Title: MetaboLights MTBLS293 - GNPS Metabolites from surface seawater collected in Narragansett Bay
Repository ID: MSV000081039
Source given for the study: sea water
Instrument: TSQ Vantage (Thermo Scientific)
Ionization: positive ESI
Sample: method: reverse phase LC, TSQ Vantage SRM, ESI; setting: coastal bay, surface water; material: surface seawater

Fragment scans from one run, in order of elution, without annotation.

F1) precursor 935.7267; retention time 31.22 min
m/z 585.244 = 0.091 / 605.554 = 0.071 / 639.594 = 0.152 / 655.673 = 0.082 / 674.979 = 0.077 / 727.751 = 0.073 / 815.625 = 0.131 / 875.480 = 1.000 / 877.268 = 0.075 / 917.402 = 0.057.

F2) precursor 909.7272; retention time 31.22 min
m/z 575.525 = 0.128 / 611.571 = 0.110 / 613.515 = 0.956 / 627.148 = 0.143 / 631.645 = 0.137 / 653.614 = 1.000 / 735.432 = 0.095 / 849.491 = 0.581 / 851.237 = 0.109 / 868.555 = 0.108.

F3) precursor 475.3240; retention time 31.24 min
m/z 365.247 = 0.093 / 392.279 = 0.110 / 394.349 = 0.161 / 429.327 = 0.080 / 431.226 = 0.088 / 432.139 = 0.163 / 434.209 = 0.069 / 456.421 = 0.073 / 457.233 = 1.000 / 458.052 = 0.114.

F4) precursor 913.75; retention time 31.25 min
m/z 319.332 = 0.212 / 513.338 = 0.189 / 515.323 = 0.160 / 531.458 = 0.202 / 613.340 = 0.205 / 614.579 = 0.536 / 616.566 = 0.303 / 656.446 = 1.000 / 657.378 = 0.160 / 659.322 = 0.177.

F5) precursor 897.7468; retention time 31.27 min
m/z 319.221 = 0.341 / 320.146 = 0.035 / 321.091 = 0.054 / 613.154 = 0.067 / 613.734 = 0.081 / 614.503 = 0.051 / 615.450 = 0.207 / 626.099 = 0.032 / 641.486 = 1.000 / 854.885 = 0.046.

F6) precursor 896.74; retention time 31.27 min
m/z 319.215 = 0.518 / 599.410 = 0.054 / 613.436 = 0.637 / 639.521 = 1.000 / 681.664 = 0.043 / 763.489 = 0.049 / 776.287 = 0.035 / 878.232 = 0.056.

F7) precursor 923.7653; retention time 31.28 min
m/z 319.232 = 0.289 / 459.471 = 0.055 / 613.565 = 0.069 / 627.304 = 0.135 / 639.494 = 0.483 / 640.587 = 0.210 / 641.565 = 1.000 / 642.617 = 0.077 / 667.598 = 0.075 / 864.138 = 0.088.

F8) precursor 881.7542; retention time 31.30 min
m/z 509.260 = 0.394 / 577.504 = 0.653 / 579.180 = 0.524 / 625.567 = 1.000 / 669.814 = 0.634 / 761.513 = 0.612 / 834.803 = 0.580 / 863.781 = 0.393.

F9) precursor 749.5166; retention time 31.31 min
m/z 421.202 = 0.187 / 427.097 = 0.164 / 439.276 = 0.892 / 495.299 = 0.555 / 569.496 = 0.150 / 620.283 = 0.211 / 623.650 = 0.151 / 629.665 = 0.249 / 689.464 = 1.000 / 730.400 = 0.161.

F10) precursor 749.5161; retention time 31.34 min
m/z 439.275 = 1.000 / 440.379 = 0.244 / 450.547 = 0.159 / 652.563 = 0.187 / 671.548 = 0.193 / 678.514 = 0.173 / 691.499 = 0.159 / 718.363 = 0.182 / 721.625 = 0.159 / 732.763 = 0.156.

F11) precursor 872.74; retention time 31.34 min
m/z 321.134 = 0.253 / 551.019 = 0.095 / 593.518 = 0.052 / 615.557 = 1.000 / 645.728 = 0.055 / 736.594 = 0.047 / 749.508 = 0.058 / 804.640 = 0.056 / 842.234 = 0.051 / 855.335 = 0.052.

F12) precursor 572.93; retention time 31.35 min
m/z 316.972 = 0.275 / 317.934 = 0.274 / 318.914 = 1.000 / 411.015 = 0.058 / 436.734 = 0.074 / 505.139 = 0.050 / 554.498 = 0.098 / 555.235 = 0.052.

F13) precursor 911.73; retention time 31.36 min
m/z 613.493 = 0.587 / 614.537 = 1.000 / 615.352 = 0.435 / 628.448 = 0.137 / 629.475 = 0.117 / 653.627 = 0.142 / 654.530 = 0.383 / 655.744 = 0.160 / 795.198 = 0.096 / 893.568 = 0.090.

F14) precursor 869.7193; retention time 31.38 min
m/z 319.182 = 0.374 / 545.872 = 0.081 / 613.452 = 1.000 / 614.458 = 0.134 / 634.236 = 0.093 / 637.339 = 0.053 / 698.476 = 0.088 / 718.875 = 0.074 / 810.282 = 0.086 / 826.423 = 0.176.

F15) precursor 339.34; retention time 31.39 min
m/z 135.066 = 0.062 / 233.232 = 0.096 / 255.073 = 0.073 / 256.224 = 0.568 / 257.148 = 0.326 / 283.301 = 0.076 / 303.270 = 0.285 / 304.271 = 0.813 / 321.247 = 0.350 / 322.259 = 1.000.

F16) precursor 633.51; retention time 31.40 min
m/z 316.198 = 0.234 / 319.101 = 0.339 / 321.125 = 1.000 / 354.660 = 0.282 / 504.976 = 0.182 / 507.323 = 0.393 / 531.319 = 0.203 / 573.339 = 0.235 / 595.330 = 0.215 / 615.407 = 0.965.

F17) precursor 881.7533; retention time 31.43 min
m/z 575.547 = 0.088 / 577.582 = 0.264 / 599.333 = 1.000 / 603.448 = 0.131 / 625.430 = 0.854 / 626.540 = 0.137 / 720.141 = 0.082 / 722.471 = 0.132 / 723.467 = 0.092 / 864.451 = 0.192.

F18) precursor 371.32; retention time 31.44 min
m/z 111.021 = 0.068 / 128.979 = 0.375 / 147.023 = 0.667 / 234.764 = 0.057 / 240.864 = 0.317 / 258.992 = 1.000 / 289.317 = 0.057 / 353.355 = 0.120 / 354.019 = 0.103 / 355.087 = 0.062.

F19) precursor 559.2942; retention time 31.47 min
m/z 367.295 = 0.389 / 373.408 = 0.520 / 403.121 = 0.384 / 423.034 = 1.000 / 440.542 = 0.393 / 474.070 = 0.400 / 491.321 = 0.527 / 498.306 = 0.386 / 501.415 = 0.416 / 540.539 = 0.478.

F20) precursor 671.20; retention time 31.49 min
m/z 319.218 = 0.083 / 347.094 = 0.184 / 374.985 = 0.104 / 435.291 = 0.076 / 509.100 = 1.000 / 510.127 = 0.128 / 596.748 = 0.100 / 597.400 = 0.113 / 625.246 = 0.112 / 653.488 = 0.138.

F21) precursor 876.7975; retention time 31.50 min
m/z 537.259 = 0.057 / 577.685 = 0.193 / 583.289 = 0.160 / 697.531 = 0.143 / 715.499 = 0.056 / 740.840 = 0.107 / 751.442 = 0.144 / 757.630 = 0.068 / 817.447 = 1.000 / 860.571 = 0.147.

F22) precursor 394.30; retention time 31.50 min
m/z 163.004 = 0.222 / 254.004 = 0.179 / 255.069 = 0.131 / 281.164 = 1.000 / 282.090 = 0.845 / 323.307 = 0.259 / 353.025 = 0.192 / 359.086 = 0.113 / 376.321 = 0.243 / 377.267 = 0.169.

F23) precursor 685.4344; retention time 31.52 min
m/z 332.391 = 0.426 / 480.851 = 0.744 / 516.855 = 0.248 / 532.535 = 0.283 / 548.745 = 1.000 / 616.469 = 0.254 / 625.478 = 0.494 / 654.466 = 0.493 / 666.461 = 0.481 / 667.349 = 0.674.

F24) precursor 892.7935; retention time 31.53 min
m/z 393.036 = 0.232 / 520.293 = 0.447 / 630.894 = 0.807 / 664.104 = 0.856 / 696.304 = 0.321 / 774.597 = 1.000 / 818.529 = 0.295 / 824.219 = 0.495 / 848.514 = 0.466 / 854.725 = 0.346.

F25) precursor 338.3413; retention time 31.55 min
m/z 148.968 = 0.045 / 164.038 = 0.058 / 256.188 = 0.084 / 270.247 = 0.055 / 283.163 = 0.045 / 284.331 = 0.066 / 304.252 = 0.396 / 305.285 = 0.842 / 322.181 = 0.474 / 323.332 = 1.000.

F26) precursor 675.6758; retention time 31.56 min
m/z 338.293 = 1.000 / 440.467 = 0.134 / 533.571 = 0.130 / 557.165 = 0.164 / 559.117 = 0.317 / 632.345 = 0.191 / 647.134 = 0.147 / 657.375 = 0.128 / 658.198 = 0.372 / 660.530 = 0.168.

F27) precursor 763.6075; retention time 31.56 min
m/z 343.327 = 0.258 / 393.122 = 0.859 / 406.174 = 0.176 / 451.440 = 0.191 / 507.204 = 0.294 / 643.573 = 0.242 / 657.112 = 0.225 / 675.385 = 0.212 / 703.480 = 1.000 / 710.098 = 0.318.

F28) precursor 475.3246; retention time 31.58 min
m/z 362.923 = 0.091 / 365.388 = 0.183 / 392.124 = 0.270 / 394.077 = 0.298 / 406.903 = 0.240 / 431.439 = 0.090 / 446.319 = 0.089 / 457.321 = 1.000 / 457.916 = 0.203 / 458.443 = 0.198.

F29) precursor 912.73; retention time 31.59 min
m/z 542.032 = 0.062 / 557.496 = 0.051 / 613.573 = 0.707 / 615.430 = 0.304 / 616.511 = 0.072 / 641.301 = 0.050 / 655.569 = 1.000 / 776.330 = 0.082 / 784.626 = 0.049 / 814.231 = 0.060.

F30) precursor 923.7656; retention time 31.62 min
m/z 319.122 = 0.241 / 320.296 = 0.091 / 639.497 = 0.470 / 640.575 = 0.955 / 641.459 = 0.561 / 642.414 = 1.000 / 668.489 = 0.185 / 721.986 = 0.098 / 731.407 = 0.092 / 751.315 = 0.104.

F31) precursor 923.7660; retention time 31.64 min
m/z 319.207 = 0.348 / 625.326 = 0.099 / 628.457 = 0.049 / 639.498 = 0.593 / 640.161 = 0.067 / 641.454 = 1.000 / 667.578 = 0.069 / 808.108 = 0.049 / 856.102 = 0.067 / 864.454 = 0.059.

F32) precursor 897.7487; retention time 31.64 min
m/z 319.234 = 0.195 / 321.135 = 0.170 / 599.561 = 0.046 / 613.546 = 0.194 / 614.379 = 0.077 / 615.420 = 0.298 / 640.507 = 0.119 / 641.515 = 1.000 / 642.404 = 0.068 / 876.647 = 0.065.

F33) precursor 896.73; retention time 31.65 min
m/z 319.177 = 0.399 / 321.188 = 0.033 / 593.752 = 0.036 / 599.653 = 0.040 / 613.501 = 0.546 / 639.420 = 1.000 / 826.766 = 0.031 / 836.423 = 0.096.

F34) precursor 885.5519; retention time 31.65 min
m/z 495.382 = 0.047 / 631.329 = 0.514 / 632.195 = 0.036 / 657.317 = 1.000 / 658.454 = 0.075 / 723.145 = 0.038 / 723.652 = 0.047.

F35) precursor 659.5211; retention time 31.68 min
m/z 201.765 = 0.253 / 282.341 = 0.306 / 319.218 = 0.468 / 321.364 = 1.000 / 375.100 = 0.307 / 377.330 = 0.590 / 538.395 = 0.326 / 539.157 = 0.249 / 571.271 = 0.433 / 642.494 = 0.348.

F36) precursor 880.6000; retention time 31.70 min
m/z 578.196 = 0.362 / 579.303 = 0.558 / 580.609 = 0.550 / 606.378 = 0.338 / 664.386 = 0.277 / 759.292 = 0.284 / 760.421 = 0.260 / 819.509 = 0.392 / 820.268 = 1.000 / 861.388 = 0.263.

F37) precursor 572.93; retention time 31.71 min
m/z 316.847 = 0.459 / 317.915 = 0.085 / 318.820 = 1.000 / 359.672 = 0.073 / 436.941 = 0.083 / 515.085 = 0.031 / 527.238 = 0.042 / 555.295 = 0.087.

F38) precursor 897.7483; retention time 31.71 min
m/z 319.263 = 0.412 / 321.334 = 0.189 / 614.539 = 0.186 / 615.379 = 0.352 / 615.903 = 0.160 / 616.556 = 0.463 / 641.493 = 0.364 / 642.437 = 1.000 / 655.441 = 0.113 / 832.154 = 0.224.

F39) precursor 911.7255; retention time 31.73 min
m/z 613.355 = 0.338 / 614.461 = 1.000 / 615.434 = 0.111 / 628.594 = 0.178 / 653.415 = 0.438 / 654.253 = 0.225 / 655.390 = 0.247 / 657.206 = 0.500 / 851.316 = 0.218 / 893.159 = 0.209.

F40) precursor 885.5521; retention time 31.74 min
m/z 496.385 = 0.041 / 631.190 = 0.230 / 632.279 = 0.544 / 657.312 = 0.547 / 658.339 = 1.000 / 659.463 = 0.084 / 724.438 = 0.145.

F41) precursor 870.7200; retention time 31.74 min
m/z 319.187 = 0.452 / 378.958 = 0.057 / 613.386 = 1.000 / 614.516 = 0.076 / 633.720 = 0.054 / 734.688 = 0.051 / 810.351 = 0.053 / 812.513 = 0.077 / 842.502 = 0.048 / 852.401 = 0.107.

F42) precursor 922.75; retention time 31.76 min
m/z 319.250 = 0.375 / 484.833 = 0.105 / 587.085 = 0.107 / 639.401 = 1.000 / 640.553 = 0.114 / 786.072 = 0.070 / 854.578 = 0.157 / 862.525 = 0.171 / 899.727 = 0.095 / 904.398 = 0.096.

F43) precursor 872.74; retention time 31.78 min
m/z 321.355 = 0.237 / 574.320 = 0.056 / 593.520 = 0.046 / 615.432 = 1.000 / 616.585 = 0.068 / 707.117 = 0.149 / 711.643 = 0.067 / 756.982 = 0.050 / 812.562 = 0.098 / 828.646 = 0.050.

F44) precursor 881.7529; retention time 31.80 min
m/z 577.424 = 0.217 / 599.404 = 1.000 / 603.510 = 0.118 / 625.504 = 0.895 / 666.341 = 0.166 / 679.471 = 0.071 / 764.484 = 0.105 / 766.244 = 0.083 / 775.197 = 0.099 / 858.924 = 0.152.

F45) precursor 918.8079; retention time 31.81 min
m/z 337.242 = 0.255 / 601.574 = 0.322 / 713.527 = 0.187 / 782.714 = 0.313 / 857.999 = 0.265 / 860.596 = 1.000 / 872.422 = 0.601 / 885.054 = 0.259 / 900.612 = 0.492 / 901.509 = 0.432.

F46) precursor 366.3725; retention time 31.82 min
m/z 284.236 = 1.000 / 285.273 = 0.205.

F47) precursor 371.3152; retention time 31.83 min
m/z 110.989 = 0.083 / 128.995 = 0.445 / 146.974 = 0.477 / 240.974 = 0.219 / 254.932 = 0.082 / 259.010 = 1.000 / 288.226 = 0.063 / 313.070 = 0.061 / 328.927 = 0.083 / 355.295 = 0.104.

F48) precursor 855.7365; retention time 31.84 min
m/z 543.664 = 0.315 / 599.531 = 1.000 / 651.465 = 0.347 / 694.478 = 0.486 / 719.010 = 0.442 / 750.177 = 0.197 / 775.492 = 0.195 / 795.574 = 0.270 / 799.570 = 0.255 / 811.499 = 0.227.

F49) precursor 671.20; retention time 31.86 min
m/z 319.358 = 0.103 / 347.132 = 0.333 / 365.322 = 0.102 / 375.326 = 0.118 / 509.220 = 1.000 / 510.072 = 0.162 / 597.454 = 0.082 / 611.411 = 0.111 / 625.342 = 0.137 / 653.486 = 0.166.

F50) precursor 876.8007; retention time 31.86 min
m/z 441.461 = 0.105 / 577.513 = 0.437 / 578.510 = 0.215 / 594.896 = 0.146 / 603.786 = 0.200 / 703.474 = 0.094 / 809.581 = 0.117 / 817.623 = 1.000 / 824.345 = 0.135 / 833.545 = 0.119.

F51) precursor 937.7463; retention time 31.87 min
m/z 639.463 = 0.603 / 641.490 = 1.000 / 653.464 = 0.408 / 655.414 = 0.772 / 784.548 = 0.137 / 795.820 = 0.117 / 802.663 = 0.081 / 878.439 = 0.205 / 902.135 = 0.095 / 920.324 = 0.097.

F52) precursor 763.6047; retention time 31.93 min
m/z 315.042 = 0.178 / 393.368 = 1.000 / 631.491 = 0.263 / 641.580 = 0.216 / 643.238 = 0.227 / 643.902 = 0.200 / 657.908 = 0.149 / 659.204 = 0.231 / 703.402 = 0.987 / 745.703 = 0.407.

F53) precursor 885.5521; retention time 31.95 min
m/z 495.581 = 0.068 / 601.438 = 0.043 / 631.415 = 0.624 / 657.227 = 1.000 / 723.664 = 0.085.

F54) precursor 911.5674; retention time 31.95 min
m/z 495.273 = 0.066 / 613.516 = 0.096 / 614.496 = 0.032 / 615.562 = 0.058 / 655.493 = 0.140 / 657.301 = 1.000 / 658.394 = 0.182 / 749.496 = 0.072.

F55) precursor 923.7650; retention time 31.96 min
m/z 319.149 = 0.497 / 639.539 = 0.597 / 640.560 = 0.867 / 641.605 = 0.359 / 642.611 = 1.000 / 788.785 = 0.168 / 857.229 = 0.163 / 865.486 = 0.427 / 879.037 = 0.175 / 907.783 = 0.193.

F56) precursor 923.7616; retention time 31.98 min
m/z 319.283 = 0.242 / 605.365 = 0.084 / 625.715 = 0.102 / 629.728 = 0.058 / 639.423 = 0.786 / 640.503 = 0.159 / 641.459 = 1.000 / 642.735 = 0.074 / 667.442 = 0.082 / 864.527 = 0.077.

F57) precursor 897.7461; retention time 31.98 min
m/z 319.347 = 0.167 / 321.190 = 0.126 / 585.673 = 0.059 / 613.474 = 0.365 / 614.310 = 0.118 / 615.558 = 0.387 / 637.042 = 0.068 / 640.431 = 0.172 / 641.453 = 1.000 / 642.438 = 0.214.

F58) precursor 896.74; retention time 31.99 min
m/z 319.085 = 0.491 / 556.633 = 0.060 / 599.726 = 0.057 / 613.532 = 0.494 / 639.489 = 1.000 / 734.467 = 0.101 / 760.486 = 0.064 / 783.361 = 0.060 / 813.922 = 0.086 / 836.476 = 0.053.

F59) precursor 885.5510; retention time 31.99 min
m/z 495.557 = 0.044 / 631.348 = 0.403 / 657.356 = 1.000 / 658.491 = 0.031 / 723.610 = 0.090.

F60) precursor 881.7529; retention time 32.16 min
m/z 577.375 = 1.000 / 599.116 = 0.114 / 599.618 = 0.117 / 625.048 = 0.163 / 626.500 = 0.057.

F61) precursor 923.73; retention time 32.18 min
m/z 639.401 = 0.120 / 640.592 = 0.132 / 659.330 = 0.166 / 923.719 = 1.000.

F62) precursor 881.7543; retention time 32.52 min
m/z 603.500 = 0.891 / 625.500 = 1.000.

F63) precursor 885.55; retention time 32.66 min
m/z 626.559 = 0.160 / 631.336 = 1.000 / 778.588 = 0.139.

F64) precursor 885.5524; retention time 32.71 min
m/z 631.334 = 0.762 / 657.484 = 1.000.

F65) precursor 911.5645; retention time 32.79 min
m/z 626.692 = 0.070 / 627.799 = 0.050 / 657.362 = 1.000 / 911.575 = 0.952.

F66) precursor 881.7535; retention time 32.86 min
m/z 577.972 = 1.000 / 599.586 = 0.834 / 625.201 = 0.404 / 625.747 = 0.232.

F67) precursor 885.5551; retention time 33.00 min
m/z 628.501 = 0.376 / 657.228 = 1.000 / 703.109 = 0.585.
